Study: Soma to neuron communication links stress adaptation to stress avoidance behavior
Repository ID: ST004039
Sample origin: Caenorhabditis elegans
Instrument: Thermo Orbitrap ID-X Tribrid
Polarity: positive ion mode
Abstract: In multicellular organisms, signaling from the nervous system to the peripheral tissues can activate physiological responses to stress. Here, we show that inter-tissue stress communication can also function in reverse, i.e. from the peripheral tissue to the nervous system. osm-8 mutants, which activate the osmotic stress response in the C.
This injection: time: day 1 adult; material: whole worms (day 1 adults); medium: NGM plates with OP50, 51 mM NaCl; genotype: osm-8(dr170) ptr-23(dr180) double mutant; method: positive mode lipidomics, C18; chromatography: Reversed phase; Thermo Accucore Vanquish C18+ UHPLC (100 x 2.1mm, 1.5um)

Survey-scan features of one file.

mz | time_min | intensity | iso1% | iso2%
799.055 | 9.44 | 1.7e5 | - | -
726.506 | 9.47 | 4.6e5 | 48 | -
829.053 | 9.52 | 2.6e5 | - | -
923.683 | 9.52 | 1.9e5 | 53 | -
825.542 | 9.52 | 1.5e5 | - | -
807.186 | 9.52 | 1.5e5 | - | -
806.608 | 9.55 | 1.3e6 | - | -
806.633 | 9.55 | 8.2e5 | 37 | -
818.061 | 9.55 | 5.7e5 | 22 | -
1220.341 | 9.55 | 4.2e5 | 121 | -
893.673 | 9.55 | 3.5e5 | 77 | -
907.688 | 9.55 | 3.0e5 | 52 | -
844.525 | 9.55 | 2.4e5 | 62 | -
427.415 | 9.55 | 1.9e5 | - | -
805.950 | 9.55 | 1.5e5 | - | -
688.491 | 9.57 | 9.9e5 | 45 | -
778.534 | 9.57 | 3.9e5 | 45 | -
650.476 | 9.57 | 3.6e5 | 43 | -
1494.053 | 9.57 | 2.5e5 | 82 | 41
776.524 | 9.57 | 1.4e5 | - | -
512.467 | 9.62 | 3.6e5 | 36 | -
840.622 | 9.67 | 1.4e6 | - | -
782.531 | 9.67 | 3.9e5 | - | -
782.617 | 9.67 | 3.5e5 | 43 | -
842.628 | 9.67 | 2.3e5 | - | -
782.508 | 9.67 | 1.9e5 | - | -
806.061 | 9.67 | 1.4e5 | - | -
1488.100 | 9.70 | 1.3e6 | 94 | 42
742.561 | 9.70 | 5.3e5 | 48 | -
1486.106 | 9.70 | 4.1e5 | 71 | -
1450.084 | 9.70 | 2.2e5 | 109 | -
811.560 | 9.70 | 2.1e5 | - | -
787.618 | 9.70 | 1.8e5 | - | -
794.531 | 9.70 | 1.7e5 | - | -
785.603 | 9.70 | 1.4e5 | - | -
816.551 | 9.72 | 1.5e6 | 48 | 12
852.622 | 9.72 | 1.1e6 | 52 | 16
802.606 | 9.72 | 9.8e5 | 52 | 17
570.547 | 9.72 | 5.9e5 | 48 | -
368.389 | 9.72 | 4.6e5 | 27 | -
744.598 | 9.72 | 2.7e5 | - | -
758.581 | 9.72 | 2.5e5 | - | -
728.520 | 9.72 | 2.0e5 | 39 | -
841.626 | 9.80 | 5.9e5 | - | -
754.538 | 9.80 | 3.8e5 | 47 | -
399.337 | 9.80 | 2.2e5 | - | -
629.457 | 9.80 | 2.2e5 | 43 | -
714.507 | 9.82 | 8.9e5 | 48 | -
740.520 | 9.82 | 4.4e5 | 43 | -
776.591 | 9.82 | 2.2e5 | 44 | -
676.491 | 9.85 | 7.4e5 | 39 | -
791.557 | 9.88 | 1.4e5 | - | -
364.233 | 9.90 | 3.6e5 | - | -
334.222 | 9.90 | 2.5e5 | - | -
553.895 | 9.90 | 2.5e5 | 72 | -
1106.783 | 9.90 | 2.4e5 | 54 | -
814.536 | 9.90 | 2.3e5 | 45 | -
850.607 | 9.90 | 2.1e5 | 45 | -
300.181 | 9.90 | 1.9e5 | - | -
462.306 | 9.90 | 1.9e5 | - | -
432.296 | 9.90 | 1.9e5 | - | -
890.638 | 9.93 | 9.5e5 | 59 | 17
698.499 | 9.93 | 9.3e5 | 50 | -
406.244 | 9.93 | 3.9e5 | 22 | -
408.259 | 9.93 | 2.5e5 | - | -
392.264 | 9.93 | 2.2e5 | - | -
464.285 | 9.93 | 2.1e5 | 24 | -
318.227 | 9.93 | 1.4e5 | - | -
726.530 | 9.95 | 8.2e5 | 50 | 13
739.526 | 9.95 | 4.5e5 | - | -
350.217 | 9.95 | 3.0e5 | - | -
448.290 | 9.95 | 2.9e5 | 19 | -
742.538 | 9.95 | 2.1e5 | 35 | -
434.275 | 9.95 | 2.0e5 | - | -
348.238 | 9.95 | 1.8e5 | - | -
422.275 | 9.95 | 1.7e5 | - | -
494.296 | 9.95 | 1.4e5 | - | -
378.249 | 9.95 | 1.4e5 | - | -
436.342 | 9.98 | 5.0e5 | 32 | -
688.491 | 9.98 | 4.4e5 | - | -
790.538 | 9.98 | 3.0e5 | 51 | -
404.264 | 9.98 | 2.8e5 | 25 | -
413.266 | 9.98 | 2.7e5 | 30 | -
352.233 | 9.98 | 1.8e5 | - | -
374.254 | 9.98 | 1.7e5 | - | -
478.389 | 9.98 | 1.4e5 | - | -
640.588 | 10.00 | 2.5e5 | 35 | -
726.507 | 10.03 | 1.4e6 | 45 | 11
752.522 | 10.03 | 1.8e5 | - | -
703.575 | 10.05 | 1.1e6 | 40 | 8
778.536 | 10.05 | 3.6e5 | 42 | -
760.488 | 10.05 | 3.3e5 | 53 | -
814.607 | 10.05 | 2.6e5 | 57 | -
802.606 | 10.08 | 1.5e6 | 51 | 18
1482.053 | 10.08 | 9.0e5 | 99 | 43
767.537 | 10.08 | 8.1e5 | - | -
706.538 | 10.08 | 4.5e5 | - | -
1476.007 | 10.08 | 3.5e5 | 102 | 51
841.570 | 10.10 | 6.0e5 | 43 | 16
730.538 | 10.13 | 4.7e5 | 43 | -
604.370 | 10.15 | 5.3e5 | 35 | -
786.504 | 10.15 | 4.9e5 | 58 | -
427.251 | 10.15 | 4.8e5 | 26 | 13
782.521 | 10.15 | 3.7e5 | 27 | -
587.343 | 10.15 | 3.0e5 | 37 | -
783.524 | 10.15 | 1.5e5 | - | -
782.508 | 10.15 | 1.5e5 | 49 | -
569.333 | 10.15 | 1.4e5 | - | -
735.601 | 10.18 | 5.0e5 | 48 | -
852.622 | 10.23 | 1.5e6 | 56 | 17
881.674 | 10.23 | 1.6e5 | 51 | -
794.520 | 10.26 | 4.4e5 | 40 | -
794.530 | 10.28 | 2.4e5 | - | -
880.590 | 10.28 | 2.1e5 | - | -
683.464 | 10.28 | 1.6e5 | 51 | -
792.551 | 10.31 | 1.2e6 | 49 | -
828.622 | 10.31 | 8.8e5 | 44 | 17
770.615 | 10.31 | 1.7e5 | - | -
770.532 | 10.31 | 1.6e5 | - | -
752.522 | 10.33 | 9.0e5 | 45 | -
664.491 | 10.36 | 6.0e5 | 34 | -
714.507 | 10.38 | 5.8e5 | 40 | -
808.624 | 10.38 | 4.3e5 | 42 | -
1006.766 | 10.38 | 3.2e5 | 59 | 21
1473.072 | 10.38 | 1.5e5 | - | -
733.585 | 10.41 | 5.6e5 | 42 | -
726.507 | 10.41 | 3.6e5 | 46 | -
808.649 | 10.41 | 2.7e5 | - | -
503.887 | 10.41 | 1.8e5 | 96 | -
808.506 | 10.41 | 1.7e5 | - | -
819.574 | 10.43 | 2.3e5 | 94 | -
895.690 | 10.43 | 2.2e5 | 61 | -
846.540 | 10.43 | 2.2e5 | 56 | -
925.699 | 10.43 | 1.4e5 | - | -
740.523 | 10.46 | 1.0e6 | 54 | 10
851.635 | 10.46 | 6.1e5 | 42 | -
1484.069 | 10.46 | 2.5e5 | 83 | 47
706.538 | 10.48 | 9.0e5 | 50 | 11
730.538 | 10.48 | 2.2e5 | 48 | -
779.555 | 10.48 | 1.5e5 | - | -
768.554 | 10.51 | 3.3e5 | 59 | -
746.651 | 10.51 | 3.1e5 | 53 | -
805.572 | 10.53 | 3.7e5 | - | -
790.607 | 10.56 | 6.4e5 | 54 | 19
790.538 | 10.56 | 6.2e5 | 55 | -
755.539 | 10.56 | 4.6e5 | - | -
423.420 | 10.56 | 1.4e5 | - | -
770.533 | 10.59 | 8.4e5 | 37 | -
770.522 | 10.59 | 8.3e5 | 47 | -
1464.100 | 10.59 | 5.3e5 | 87 | 36
770.628 | 10.59 | 4.1e5 | - | -
763.053 | 10.59 | 2.0e5 | - | -
1147.834 | 10.59 | 1.8e5 | 82 | -
797.579 | 10.61 | 4.3e5 | - | -
782.060 | 10.61 | 3.0e5 | 38 | -
857.675 | 10.61 | 2.9e5 | 43 | -
732.597 | 10.61 | 2.0e5 | 41 | -
871.689 | 10.61 | 1.7e5 | 65 | -
852.621 | 10.64 | 4.3e5 | 58 | -
1470.193 | 10.64 | 4.0e5 | 90 | 30
770.509 | 10.64 | 3.4e5 | - | -
904.590 | 10.64 | 2.2e5 | 43 | -
1477.290 | 10.64 | 1.5e5 | - | -
737.641 | 10.66 | 1.0e6 | - | -
760.628 | 10.66 | 8.6e5 | 41 | 12
762.553 | 10.66 | 1.4e5 | - | -
1484.069 | 10.71 | 2.1e5 | 97 | -
408.223 | 10.71 | 1.6e5 | - | -
739.597 | 10.74 | 3.5e5 | 51 | -
756.555 | 10.74 | 3.4e5 | 43 | -
388.269 | 10.74 | 2.0e5 | - | -
437.346 | 10.74 | 1.5e5 | - | -
736.488 | 10.74 | 1.4e5 | - | -
1472.069 | 10.76 | 2.3e5 | 102 | 58
352.233 | 10.76 | 1.6e5 | - | -
664.491 | 10.76 | 1.5e5 | 30 | -
1490.116 | 10.79 | 4.0e5 | 96 | 52
789.575 | 10.79 | 2.1e5 | - | -
762.505 | 10.79 | 1.5e5 | - | -
1498.085 | 10.81 | 3.2e5 | 87 | -
1460.069 | 10.81 | 1.7e5 | 101 | -
845.674 | 10.81 | 1.5e5 | 52 | -
758.524 | 10.84 | 3.2e5 | 42 | -
892.654 | 10.86 | 6.9e5 | 55 | 20
856.582 | 10.86 | 6.2e5 | 59 | -
795.645 | 10.86 | 1.4e5 | 55 | -
758.533 | 10.89 | 1.7e5 | 65 | -
774.504 | 10.91 | 6.7e5 | 43 | -
792.592 | 10.91 | 4.6e5 | 47 | -
854.638 | 10.91 | 3.8e5 | 51 | -
438.270 | 10.91 | 1.7e5 | - | -
728.523 | 10.94 | 1.1e6 | 45 | -
436.342 | 10.94 | 5.5e5 | - | -
804.552 | 10.94 | 4.4e5 | 44 | -
408.259 | 10.94 | 2.8e5 | - | -
840.623 | 10.94 | 2.8e5 | 59 | -
379.216 | 10.94 | 1.7e5 | - | -
654.509 | 10.96 | 9.8e5 | 40 | 14
1006.767 | 10.96 | 5.0e5 | 66 | -
413.266 | 10.96 | 3.2e5 | 23 | -
